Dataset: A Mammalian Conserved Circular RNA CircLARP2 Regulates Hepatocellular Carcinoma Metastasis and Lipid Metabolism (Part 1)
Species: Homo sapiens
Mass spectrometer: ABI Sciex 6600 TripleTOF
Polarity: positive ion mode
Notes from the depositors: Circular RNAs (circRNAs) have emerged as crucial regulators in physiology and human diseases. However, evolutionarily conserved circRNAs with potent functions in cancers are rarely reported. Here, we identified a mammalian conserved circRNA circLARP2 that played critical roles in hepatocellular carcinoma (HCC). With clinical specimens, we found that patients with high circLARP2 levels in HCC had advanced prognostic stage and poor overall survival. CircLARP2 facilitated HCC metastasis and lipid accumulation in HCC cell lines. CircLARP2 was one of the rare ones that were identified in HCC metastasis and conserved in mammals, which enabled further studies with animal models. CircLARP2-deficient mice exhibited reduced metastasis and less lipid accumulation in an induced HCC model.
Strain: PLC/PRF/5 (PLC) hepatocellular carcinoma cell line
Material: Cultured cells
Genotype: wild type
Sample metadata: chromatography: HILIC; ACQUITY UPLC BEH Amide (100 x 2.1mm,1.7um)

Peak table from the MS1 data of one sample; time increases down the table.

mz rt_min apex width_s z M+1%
491.291 0.35 2.5e4 3 1 30
475.297 0.40 5.0e4 3 1 27
419.232 0.40 2.0e4 3 1 24
647.454 0.45 8.2e4 3 1 42
685.432 0.45 4.1e4 3 1 42
708.507 0.45 2.3e4 3 1 56
538.158 0.45 1.9e4 3 1 40
740.544 0.45 1.8e4 3 1 54
663.453 0.46 4.8e6 3 1 41
219.174 0.46 1.3e6 3 1 16
607.390 0.46 5.2e5 3 1 38
801.551 0.46 1.4e5 3 1 60
551.325 0.46 9.8e4 3 1 43
637.303 0.46 8.8e4 3 1 43
536.162 0.46 7.3e4 3 - -
463.446 0.46 7.1e4 3 1 24
680.476 0.46 6.3e4 3 1 49
586.433 0.46 4.7e4 3 1 40
723.510 0.46 2.5e4 3 1 53
610.182 0.46 2.5e4 3 1 52
495.264 0.46 2.4e4 3 - -
445.115 0.46 2.2e4 3 1 45
806.501 0.46 1.9e4 3 1 60
203.143 0.46 1.8e4 3 - -
684.200 0.46 1.8e4 3 1 57
473.317 0.47 1.6e5 4 - -
415.042 0.47 6.9e4 3 1 28
391.280 0.47 5.2e4 3 1 34
279.158 0.47 5.0e4 3 - -
537.157 0.47 2.3e4 6 - -
457.284 0.47 1.9e4 3 - -
407.383 0.47 1.7e4 3 - -
358.978 0.48 8.5e5 3 - -
360.977 0.48 5.3e5 3 - -
149.023 0.48 1.5e5 3 1 10
251.979 0.48 9.7e4 3 1 14
205.085 0.48 9.5e4 3 1 14
167.069 0.48 7.2e4 2 - -
327.005 0.48 6.5e4 3 - -
210.953 0.48 4.4e4 4 - -
329.005 0.48 4.2e4 3 1 27
374.973 0.48 1.8e4 3 - -
512.501 0.49 6.3e4 3 - -
362.969 0.49 3.3e4 4 1 36
541.533 0.49 1.8e4 3 - -
376.259 0.50 2.3e6 3 1 21
338.340 0.50 1.7e6 3 1 21
398.240 0.50 2.1e5 3 1 24
228.195 0.50 1.9e5 4 1 15
226.178 0.50 1.5e5 4 1 13
244.190 0.50 9.8e4 4 1 12
310.309 0.50 7.1e4 4 1 20
321.313 0.50 6.7e4 3 - -
265.252 0.50 6.3e4 5 1 21
421.314 0.50 6.1e4 3 1 26
414.212 0.50 3.7e4 3 - -
208.168 0.50 3.2e4 3 - -
193.158 0.50 2.4e4 4 - -
175.146 0.50 2.3e4 5 - -
191.141 0.50 2.3e4 4 - -
227.163 0.50 2.2e4 3 - -
163.147 0.50 1.8e4 4 - -
485.288 0.52 2.2e6 3 1 25
282.279 0.52 2.2e6 3 1 16
341.303 0.52 9.2e5 5 1 20
502.314 0.52 3.1e5 3 1 30
393.284 0.52 3.0e5 4 1 22
507.269 0.52 2.5e5 3 1 33
280.263 0.52 2.2e5 4 1 22
256.261 0.52 2.0e5 4 1 19
284.291 0.52 1.6e5 3 - -
133.100 0.52 1.3e5 4 1 13
337.199 0.52 1.2e5 3 1 19
523.241 0.52 8.3e4 3 1 32
189.111 0.52 7.5e4 3 - -
171.100 0.52 6.9e4 5 - -
149.095 0.52 6.2e4 3 - -
352.320 0.52 5.4e4 4 - -
172.132 0.52 4.6e4 3 - -
351.177 0.52 4.4e4 3 - -
263.236 0.52 4.3e4 4 1 22
109.100 0.52 3.9e4 4 - -
209.153 0.52 3.7e4 3 - -
319.186 0.52 3.5e4 4 1 20
153.090 0.52 3.5e4 3 - -
188.126 0.52 3.0e4 2 - -
173.132 0.52 3.0e4 3 - -
211.168 0.52 2.9e4 4 - -
91.053 0.52 2.9e4 3 - -
247.240 0.52 2.9e4 3 - -
467.275 0.52 2.2e4 2 - -
198.183 0.52 2.1e4 4 - -
530.342 0.52 2.1e4 6 1 41
341.306 0.53 9.5e5 5 1 20
313.273 0.53 5.1e5 4 1 19
359.315 0.53 1.5e5 3 1 22
267.268 0.53 9.9e4 3 1 21
217.107 0.53 8.1e4 4 1 14
155.105 0.53 4.7e4 3 - -
239.237 0.53 4.7e4 3 - -
381.294 0.53 4.5e4 3 - -
354.334 0.53 3.4e4 3 - -
225.138 0.53 2.5e4 4 - -
249.256 0.53 2.3e4 3 - -
173.080 0.53 2.0e4 4 - -
355.285 0.54 2.4e5 4 - -
336.324 0.54 1.3e5 4 1 23
300.289 0.54 1.3e5 2 - -
296.254 0.54 5.7e4 5 - -
331.283 0.54 5.5e4 3 1 35
319.298 0.54 2.2e4 4 - -
272.258 0.55 3.8e5 3 - -
355.061 0.55 2.0e5 3 - -
254.247 0.55 7.9e4 4 - -
357.297 0.55 3.5e4 4 - -
278.246 0.55 3.3e4 4 - -
415.212 0.55 3.0e4 4 - -
265.201 0.55 2.4e4 2 - -
202.085 0.56 3.3e5 2 - -
415.340 0.56 2.3e5 2 - -
387.307 0.56 9.7e4 4 - -
251.184 0.56 5.4e4 4 - -
180.100 0.56 4.2e4 2 - -
288.251 0.56 4.0e4 3 - -
614.481 0.56 3.9e4 2 - -
309.225 0.56 3.0e4 2 - -
237.170 0.56 2.9e4 5 - -
295.211 0.56 2.9e4 2 - -
556.438 0.56 2.8e4 2 - -
526.432 0.56 2.8e4 6 - -
702.534 0.56 2.7e4 2 - -
512.411 0.56 2.6e4 3 - -
600.465 0.56 2.6e4 2 - -
130.064 0.56 1.8e4 3 - -
409.270 0.56 1.7e4 2 - -
716.555 0.58 1.8e4 5 - -
760.586 0.59 6.3e5 4 - -
732.553 0.59 3.6e5 4 - -
786.599 0.59 2.5e5 3 1 40
758.569 0.59 2.0e5 3 1 37
762.590 0.59 5.1e4 3 1 18
718.569 0.59 3.9e4 3 1 40
734.559 0.59 3.7e4 3 1 20
808.579 0.59 3.5e4 4 - -
744.586 0.59 3.2e4 2 1 43
806.563 0.59 2.5e4 3 - -
730.537 0.59 2.4e4 4 1 43
792.585 0.59 2.2e4 3 - -
772.584 0.59 1.7e4 3 - -
706.533 0.60 3.7e4 4 1 39
704.522 0.60 2.3e4 3 1 42
330.336 0.61 1.1e6 3 1 16
358.366 0.61 3.0e5 3 - -
290.269 0.61 2.1e5 3 1 16
356.351 0.61 1.5e5 3 1 21
374.361 0.61 2.5e4 6 1 19
302.304 0.62 1.4e6 4 1 15
346.330 0.62 4.2e4 4 1 24
316.320 0.62 3.5e4 5 1 23
485.502 0.62 2.1e4 3 1 43
302.306 0.64 8.8e5 6 1 23
318.299 0.64 2.0e5 3 1 17
367.130 0.64 2.9e4 4 1 16
362.324 0.64 2.9e4 3 1 26
274.274 0.65 3.2e6 3 1 14
703.568 0.66 4.4e4 6 1 41
219.172 0.67 4.0e4 8 1 21
703.573 0.67 2.8e4 8 1 64
355.061 0.68 3.4e4 5 1 25
415.340 0.68 1.7e4 6 1 27
219.175 0.70 3.5e4 9 - -
246.242 0.75 1.8e5 7 1 15
130.064 0.75 2.7e4 20 1 12
102.054 0.77 3.6e4 8 1 5
134.081 0.83 1.8e5 6 1 6
175.085 0.83 1.7e4 18 1 12
116.070 0.84 1.3e5 6 1 6
74.059 0.84 3.3e4 9 - -
79.020 0.92 7.1e4 8 1 3
80.049 0.99 6.3e4 9 1 7
243.088 0.99 2.5e4 9 1 23
123.054 1.00 1.8e6 8 1 6
201.159 1.08 1.7e4 10 1 16
356.352 1.09 8.2e4 7 1 22
358.367 1.10 1.9e5 6 1 20
102.054 1.10 1.7e4 11 - -
130.065 1.10 1.7e4 11 - -
120.065 1.11 4.2e4 11 1 7
239.148 1.12 9.8e4 14 1 12
330.337 1.14 6.7e5 5 1 18
316.319 1.18 2.9e4 7 1 26
302.306 1.20 1.2e6 6 1 16
283.175 1.23 1.2e5 15 1 14
300.201 1.23 4.2e4 16 - -
305.155 1.24 1.8e4 14 1 18
346.331 1.25 2.5e4 16 - -
70.065 1.26 6.4e4 14 - -
274.274 1.28 3.2e6 8 1 14
130.085 1.28 2.2e5 14 1 8
232.169 1.33 2.4e4 95 - -
